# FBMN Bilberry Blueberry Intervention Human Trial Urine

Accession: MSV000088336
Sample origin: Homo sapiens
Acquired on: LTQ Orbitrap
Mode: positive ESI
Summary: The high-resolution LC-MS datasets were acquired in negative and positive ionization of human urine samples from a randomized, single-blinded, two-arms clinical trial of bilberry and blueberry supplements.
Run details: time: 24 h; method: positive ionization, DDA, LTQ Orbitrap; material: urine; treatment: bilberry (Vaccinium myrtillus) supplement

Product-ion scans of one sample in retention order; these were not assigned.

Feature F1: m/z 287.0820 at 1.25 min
177.0675, int 100
70.8917, int 24
70.9024, int 23
70.9078, int 18
70.9368, int 17
70.9207, int 17
70.9286, int 13
200.0798, int 13
120.0593, int 12
270.1313, int 11
70.9455, int 11
196.9035, int 11
196.9720, int 11
70.9545, int 11
94.8616, int 11
197.0057, int 11
196.8855, int 10
197.0386, int 10
142.8798, int 9
70.8798, int 9
131.8773, int 9
197.0894, int 9
131.8598, int 9
70.9611, int 8
196.9261, int 8
70.9735, int 8
131.8353, int 8
197.1160, int 7
131.8955, int 7
131.9703, int 7
131.9253, int 6
242.0461, int 6
70.9637, int 6
70.9123, int 6
170.9786, int 6

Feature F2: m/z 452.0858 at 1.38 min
262.0383, int 100
340.8441, int 32
321.0814, int 27
283.6853, int 24
200.0793, int 13
343.0099, int 12
197.0065, int 11
196.9303, int 11
197.1022, int 10
340.8771, int 10
340.8060, int 10
131.9310, int 10
197.1853, int 9
131.8369, int 9
270.2017, int 9
352.9063, int 9
131.9942, int 9
131.8440, int 8
131.8820, int 8
199.2569, int 8
340.9548, int 7
196.9815, int 7
216.0334, int 7
168.0758, int 7
325.8487, int 6
197.0856, int 6
197.1452, int 6
196.9473, int 6
409.2903, int 6
271.7429, int 5
332.0806, int 5
131.8716, int 5
131.9522, int 5
310.8685, int 5
244.2121, int 5
196.9069, int 4

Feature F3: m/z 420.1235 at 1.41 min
402.1149, int 100
340.8126, int 52
263.0880, int 37
270.1396, int 19
352.8335, int 19
200.0803, int 19
409.2030, int 17
384.1057, int 17
245.0772, int 17
197.0052, int 17
197.0558, int 17
196.9627, int 16
131.8535, int 16
120.0621, int 15
343.0224, int 14
197.1366, int 14
196.8419, int 13
196.9385, int 13
131.9557, int 13
287.0905, int 12
131.8752, int 12
131.9102, int 12
196.9169, int 11
360.0116, int 10
197.0710, int 10
366.0939, int 10
196.8589, int 9
196.8986, int 9
196.8234, int 9
192.2238, int 9
197.1522, int 9
325.7421, int 8
199.2538, int 8
131.8629, int 8
326.1324, int 7
246.2904, int 7

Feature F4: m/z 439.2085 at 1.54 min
263.1758, int 100
340.8146, int 28
352.8307, int 12
200.0810, int 12
197.0011, int 9
196.9406, int 9
270.1392, int 9
409.2026, int 8
196.8982, int 8
131.8385, int 8
196.8621, int 8
131.9156, int 8
342.9946, int 8
131.8715, int 7
292.1322, int 6
197.0827, int 6
120.0622, int 6
131.8539, int 6
325.6723, int 6
196.8451, int 6
196.8857, int 5
197.0288, int 5
340.7073, int 5
131.9251, int 5
142.8832, int 4
330.1072, int 4
197.2422, int 4
132.0132, int 4
131.8273, int 4
382.1695, int 4

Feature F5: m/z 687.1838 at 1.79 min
355.0878, int 100
521.1375, int 69
189.0383, int 36
340.8401, int 30
571.5173, int 21
672.2797, int 19
352.8245, int 13
466.8606, int 12
270.1334, int 12
196.9534, int 9
200.0810, int 9
343.0001, int 9
474.9252, int 8
409.2005, int 8
197.1006, int 8
480.2350, int 7
196.9384, int 7
197.1452, int 7
340.9453, int 7
197.0304, int 6
416.1775, int 6
197.1207, int 6
348.9295, int 6
340.7911, int 6
325.6964, int 6
325.8783, int 6
672.0244, int 5
197.1960, int 5
197.0521, int 5
638.3544, int 5
342.9057, int 5
638.8600, int 5
340.7284, int 5
278.7892, int 5
222.9188, int 5
576.0417, int 4

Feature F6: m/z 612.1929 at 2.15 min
447.1133, int 100
271.0819, int 63
340.8578, int 45
571.5533, int 25
466.8735, int 19
270.1497, int 15
352.8486, int 15
343.0109, int 14
196.9807, int 14
200.0809, int 14
196.9024, int 14
197.0740, int 12
409.2202, int 12
199.2541, int 9
480.2624, int 8
474.9411, int 8
168.0736, int 7
340.9692, int 7
197.0383, int 7
348.9369, int 7
325.8042, int 7
197.1261, int 7
197.1710, int 7
343.0545, int 6
340.7467, int 6
197.0933, int 6
197.1573, int 6
274.7130, int 6
282.0640, int 5
318.3057, int 5
197.0284, int 5
170.9797, int 4
197.2078, int 4
181.9550, int 4

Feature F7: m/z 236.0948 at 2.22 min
219.0688, int 100
208.0970, int 51
218.0812, int 40
70.8779, int 39
70.9053, int 31
70.8998, int 27
70.9682, int 25
190.0867, int 24
196.9087, int 24
70.9344, int 24
200.0814, int 22
70.9510, int 21
70.9200, int 20
70.8831, int 18
131.8774, int 17
197.0310, int 17
131.8232, int 16
197.1104, int 16
70.9853, int 16
70.8944, int 16
70.9422, int 14
70.8871, int 13

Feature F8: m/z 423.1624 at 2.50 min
227.1028, int 100
340.8098, int 23
200.0812, int 9
196.9855, int 8
131.8530, int 8
343.0230, int 7
270.1451, int 7
352.8440, int 6
196.8097, int 6
196.8686, int 6
196.9389, int 5
131.8401, int 5
197.1502, int 5
409.2109, int 5
197.0673, int 5
131.8367, int 5
196.9677, int 4
197.0872, int 4
196.8934, int 4
120.0680, int 4

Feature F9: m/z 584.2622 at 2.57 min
366.1398, int 100
422.2139, int 77
340.8407, int 48
219.1342, int 34
571.5421, int 26
466.8941, int 20
204.0871, int 19
196.9826, int 18
200.0825, int 17
343.0235, int 16
196.9156, int 15
196.8289, int 14
197.0621, int 14
270.1415, int 12
352.8364, int 12
474.9341, int 10
197.0020, int 10
197.1439, int 10
409.2188, int 10
480.2566, int 9
196.9391, int 9
348.9335, int 9
352.8710, int 9
197.0853, int 9
168.0827, int 8
270.1670, int 8
325.3485, int 8
340.9482, int 7
186.0777, int 7
278.8398, int 6
245.7715, int 5

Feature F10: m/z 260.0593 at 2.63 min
171.0110, int 100
70.9170, int 14
70.8817, int 11
70.9237, int 10
196.9565, int 10
70.8976, int 10
70.8897, int 9
200.0838, int 9
131.8457, int 9
196.8559, int 9
120.0606, int 9
70.9045, int 9
70.9487, int 8
196.8245, int 8
70.9660, int 8
197.1305, int 8
70.9342, int 8
70.8946, int 8
196.9869, int 7
197.0453, int 7
196.9022, int 7
142.8811, int 6
131.8993, int 6
196.7969, int 6
197.0542, int 6
94.8621, int 6
70.9314, int 6
70.9119, int 6

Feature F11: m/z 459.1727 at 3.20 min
326.1347, int 100
197.0924, int 43
340.8018, int 20
441.1625, int 17
283.6848, int 10
196.9230, int 9
196.9904, int 8
120.0590, int 7
200.0820, int 7
298.1392, int 7
131.8299, int 7
343.0111, int 7
270.1335, int 6
142.8812, int 6
352.8255, int 6
196.8377, int 6
409.1936, int 6
131.8406, int 6
196.8741, int 5
197.0710, int 5
340.7567, int 5

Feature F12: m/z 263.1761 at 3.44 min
98.0963, int 100
70.9350, int 12
70.8872, int 10
200.0862, int 8
70.9736, int 7
196.8686, int 7
70.9200, int 7
70.8948, int 7
131.8943, int 6
70.9524, int 6
197.0290, int 6
70.9158, int 6
70.9397, int 6
70.8992, int 6
70.9906, int 5
94.8656, int 5
120.0636, int 5
197.0082, int 5
196.8837, int 5
70.9077, int 5
197.1802, int 5
196.9565, int 4
131.9744, int 4
199.2556, int 4
131.9289, int 4
70.9030, int 4

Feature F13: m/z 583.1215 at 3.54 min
197.0672, int 100
393.1268, int 53
340.8210, int 18
571.4763, int 15
270.1139, int 9
466.8813, int 8
200.0824, int 7
352.8022, int 7
197.0142, int 7
196.9586, int 7
340.7769, int 6
196.8537, int 6
409.1647, int 6
343.0185, int 5
474.8884, int 5
480.1960, int 5
196.8963, int 4
340.8684, int 4
197.0979, int 4

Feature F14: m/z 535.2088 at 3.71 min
210.1290, int 100
192.0960, int 25
193.1023, int 11
191.0897, int 7

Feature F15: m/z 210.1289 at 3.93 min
192.0957, int 100
193.1021, int 49
191.0896, int 25
70.8798, int 12
70.9149, int 9
70.8889, int 9
70.8919, int 8
196.9345, int 8
196.8542, int 8
120.0638, int 8
200.0834, int 8
70.8846, int 7
70.9080, int 7
70.9520, int 6
94.8657, int 6
196.8881, int 6
70.9103, int 6
70.9266, int 6
131.8348, int 5
131.9096, int 5

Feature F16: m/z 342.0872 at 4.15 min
176.0378, int 100
134.0271, int 37
166.0866, int 9
158.0273, int 5
270.1307, int 5
88.0216, int 5
130.0326, int 4
200.0829, int 4

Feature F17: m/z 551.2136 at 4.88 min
287.1004, int 100
340.8498, int 11
533.1865, int 11
507.2087, int 9
480.6529, int 7
446.1923, int 7
489.1975, int 5
353.1320, int 5
311.1229, int 5
466.8580, int 4

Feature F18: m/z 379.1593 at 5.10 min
361.2127, int 100
340.8593, int 30
270.1123, int 12
352.8008, int 11
120.0502, int 11
196.9930, int 10
196.9348, int 9
254.1390, int 9
343.0128, int 9
200.0821, int 8
196.8908, int 8
197.0436, int 8
94.8548, int 8
334.0940, int 7
131.8342, int 7
340.8052, int 7
197.0741, int 7
131.8584, int 7
348.9256, int 7
142.8701, int 6
170.9776, int 6
197.1527, int 6
131.8503, int 6
222.1140, int 6
196.9598, int 5
131.8702, int 5
168.0782, int 5
196.8114, int 5
131.9090, int 5
196.8421, int 5
196.8618, int 5
340.9660, int 5
197.0236, int 5
325.6638, int 4
168.1021, int 4

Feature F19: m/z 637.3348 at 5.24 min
443.2905, int 100
591.3283, int 53
397.2851, int 33
340.8001, int 16
571.6218, int 9
573.3146, int 8
461.3022, int 7
466.8479, int 6
379.2733, int 6
200.0820, int 6
197.1350, int 5
197.0172, int 5
196.9955, int 4
270.1887, int 4
196.9380, int 4
342.9926, int 4

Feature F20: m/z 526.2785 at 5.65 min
220.0831, int 100
508.2665, int 57
307.2020, int 39
340.7825, int 32
401.1938, int 19
192.0886, int 19
466.8681, int 15
200.0843, int 12
270.1111, int 12
352.7989, int 11
199.2502, int 11
196.9557, int 11
197.1543, int 10
343.0054, int 10
131.9397, int 9
474.9251, int 9
197.1342, int 9
197.2367, int 8
131.8530, int 8
142.8686, int 8
197.0913, int 8
409.1621, int 8
197.0223, int 7
325.7198, int 7
196.9700, int 7
132.0144, int 7
325.9010, int 6
131.9042, int 6
197.2167, int 6
197.1199, int 6
131.8616, int 6
131.9684, int 6
168.0733, int 6
131.8780, int 6
480.1962, int 5
521.9070, int 5

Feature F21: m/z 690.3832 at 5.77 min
553.3140, int 100
454.2450, int 98
571.3240, int 90
472.2548, int 24
340.8065, int 20
672.3727, int 18
543.3300, int 17
286.1573, int 14
571.5094, int 14
672.3009, int 13
355.1774, int 12
466.8784, int 10
525.3173, int 8
405.2325, int 7
352.8234, int 7
373.1890, int 7
200.0815, int 7
270.1304, int 7
197.1946, int 6
199.2528, int 6
343.0132, int 6
673.3544, int 6
197.0941, int 6
409.1911, int 6
474.9153, int 6
258.1604, int 5
197.0305, int 5
508.2908, int 5
197.0073, int 4
426.2525, int 4
348.9178, int 4
340.9102, int 4

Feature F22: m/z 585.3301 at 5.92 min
279.1343, int 100
307.2021, int 100
340.7942, int 22
237.1234, int 20
319.2018, int 16
571.5204, int 16
251.1396, int 14
466.8666, int 12
182.1176, int 12
247.1799, int 11
197.1176, int 11
200.0839, int 9
343.0053, int 9
270.1327, int 9
352.8262, int 8
197.0378, int 8
261.1253, int 7
175.1228, int 7
219.1121, int 7
340.7445, int 7
197.1756, int 7
197.2381, int 7
409.1944, int 7
418.2306, int 6
480.2379, int 6
474.9332, int 5
199.2532, int 5
305.1885, int 5
197.2140, int 4
340.8478, int 4
197.0178, int 4

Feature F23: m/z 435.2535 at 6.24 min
255.1597, int 100
340.8295, int 44
255.0541, int 24
314.2330, int 21
352.7691, int 20
259.1437, int 19
237.0440, int 18
197.1646, int 17
270.0913, int 16
343.0249, int 16
200.0830, int 15
131.9156, int 15
197.2451, int 15
409.1305, int 14
197.0277, int 14
197.0464, int 13
199.2556, int 13
120.0401, int 12
197.1018, int 12
131.9822, int 11
142.8575, int 11
197.1303, int 11
197.0097, int 10
197.0602, int 9
131.8963, int 9
131.8811, int 9
325.9367, int 9
322.9162, int 9
348.9178, int 8
196.9815, int 8
131.8721, int 8
325.8217, int 8
197.2135, int 8
340.8692, int 8
259.0926, int 8
120.0485, int 7

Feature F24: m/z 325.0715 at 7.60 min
196.0283, int 100
164.0376, int 65
122.0270, int 21
103.0576, int 11
307.0078, int 9
190.9924, int 7
146.0269, int 7
190.9779, int 6
200.0790, int 5
270.1459, int 5
283.0088, int 5
131.9331, int 5
131.8771, int 4
148.0258, int 4

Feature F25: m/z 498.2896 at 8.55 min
480.2779, int 100
340.8216, int 19
466.8678, int 8
343.0052, int 7
200.0730, int 7
270.1356, int 6
196.9619, int 6
197.1250, int 6
352.8297, int 6
355.2661, int 6
197.0783, int 5
348.9189, int 5
409.2005, int 5
131.9668, int 5
197.0445, int 5
474.9243, int 4
197.1897, int 4
340.9262, int 4
131.8606, int 4
131.9357, int 4

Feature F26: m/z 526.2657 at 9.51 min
463.2326, int 100
340.8577, int 28
466.8680, int 11
200.0741, int 11
197.0855, int 9
343.0072, int 9
131.8340, int 8
196.9990, int 8
196.9180, int 8
197.1695, int 8
352.8775, int 8
474.9111, int 8
340.8120, int 7
131.9269, int 7
197.1135, int 7
131.8903, int 7
197.0194, int 7
131.8807, int 7
348.9122, int 6
270.1407, int 6
196.9344, int 5
199.2510, int 5
480.7083, int 5
197.1932, int 5
196.9709, int 4
340.7529, int 4
131.9006, int 4

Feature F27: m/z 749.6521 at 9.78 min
375.3304, int 100
340.8323, int 27
672.3013, int 21
571.5237, int 17
466.8783, int 14
270.1351, int 12
352.8316, int 12
343.0110, int 12
197.0124, int 11
200.0742, int 11
197.1138, int 8
480.2389, int 7
474.9371, int 7
196.9322, int 7
197.1916, int 7
196.9581, int 6
199.2533, int 6
736.1117, int 5
197.0684, int 5
340.7258, int 5
197.1487, int 5
691.5630, int 5
340.9391, int 5
196.9887, int 5
683.9177, int 5
431.3463, int 5
348.9326, int 5
638.3766, int 5
638.4328, int 4
628.5231, int 4
325.6643, int 4

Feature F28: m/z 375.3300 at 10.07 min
313.2378, int 100
211.2061, int 24
340.8842, int 11
131.8551, int 4
200.0748, int 4

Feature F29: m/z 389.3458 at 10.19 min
327.2535, int 100
340.8558, int 42
196.9841, int 15
131.8829, int 14
353.1638, int 13
200.0717, int 12
131.8375, int 12
197.0641, int 12
131.9304, int 11
197.0860, int 10
173.0508, int 10
343.0023, int 10
196.9452, int 9
196.9323, int 9
197.1900, int 9
197.0110, int 8
348.9068, int 8
199.2481, int 8
197.1082, int 8
197.2026, int 8
143.0278, int 7
196.9974, int 7
197.1318, int 7
340.9640, int 7
325.8640, int 7
131.9186, int 7
131.8242, int 7
340.8105, int 7
280.9191, int 7
132.0105, int 6
131.9556, int 6
132.0436, int 6
210.1106, int 6
282.7747, int 6
353.1244, int 6
131.9659, int 6

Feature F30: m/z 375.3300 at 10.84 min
313.2374, int 100
340.8987, int 42
211.2056, int 21
200.0688, int 14
120.0605, int 13
197.1081, int 13
352.8306, int 13
343.0053, int 12
270.1359, int 12
197.0106, int 12
131.8526, int 11
94.8626, int 11
197.1884, int 10
197.0407, int 10
131.8700, int 9
199.2518, int 9
196.9772, int 9
131.9052, int 9
196.9413, int 8
197.0613, int 8
142.8815, int 8
131.9414, int 8
131.8440, int 7
196.9268, int 7
131.9867, int 7
131.9545, int 7
341.0113, int 7
131.8932, int 6
325.8391, int 6
131.8895, int 6
131.9172, int 6
282.0836, int 6
131.8810, int 6
199.9898, int 6
197.0810, int 6
340.8462, int 6

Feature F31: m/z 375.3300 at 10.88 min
313.2376, int 100
340.9011, int 40
211.2055, int 28
352.7599, int 17
200.0704, int 17
270.0824, int 14
343.0045, int 13
197.0288, int 12
120.0367, int 12
196.9392, int 11
197.1389, int 11
197.2001, int 10
131.9576, int 10
142.8540, int 9
325.6731, int 8
131.8544, int 8
197.2197, int 8
131.9086, int 8
131.8422, int 8
197.0864, int 8
131.9676, int 8
199.2467, int 8
132.0029, int 7
131.8993, int 7
131.9308, int 7
196.9799, int 6
196.9977, int 6
131.8719, int 6
197.0740, int 5
217.2094, int 5
325.8764, int 5
121.1497, int 5
245.8948, int 5
355.8170, int 4
131.8663, int 4

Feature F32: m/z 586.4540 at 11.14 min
569.4266, int 100
340.9146, int 36
571.4656, int 23
352.7934, int 18
466.8686, int 16
200.0710, int 14
343.0039, int 13
197.0309, int 13
197.1923, int 12
270.1081, int 12
199.2466, int 11
197.0121, int 10
474.8936, int 10
197.1480, int 9
348.9002, int 8
480.1890, int 8
197.0854, int 8
197.2133, int 8
409.1601, int 8
340.9670, int 7
415.2523, int 7
170.9622, int 7
325.8246, int 6
168.0729, int 6
243.2345, int 6
525.4148, int 6
212.9110, int 5
471.4975, int 5
340.8562, int 5
325.8557, int 5
400.9525, int 5
478.0898, int 5
397.2431, int 5
410.4108, int 4

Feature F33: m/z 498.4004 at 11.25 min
481.3739, int 100
340.9008, int 50
352.8308, int 21
466.8765, int 21
343.0127, int 20
131.8974, int 20
200.0734, int 19
270.1374, int 17
480.2351, int 16
197.1238, int 15
409.1985, int 14
197.0951, int 14
197.0216, int 14
197.2076, int 13
131.9568, int 12
474.9208, int 12
132.0011, int 12
348.9208, int 11
196.9716, int 11
199.2482, int 10
131.8745, int 10
131.9216, int 10
196.9462, int 10
341.0059, int 9
383.9445, int 9
325.7670, int 9
131.8536, int 9
197.0759, int 8
142.8838, int 8
131.9390, int 8
132.0458, int 8
279.1427, int 7
308.3029, int 7
325.8987, int 7
322.1624, int 7
279.9652, int 7
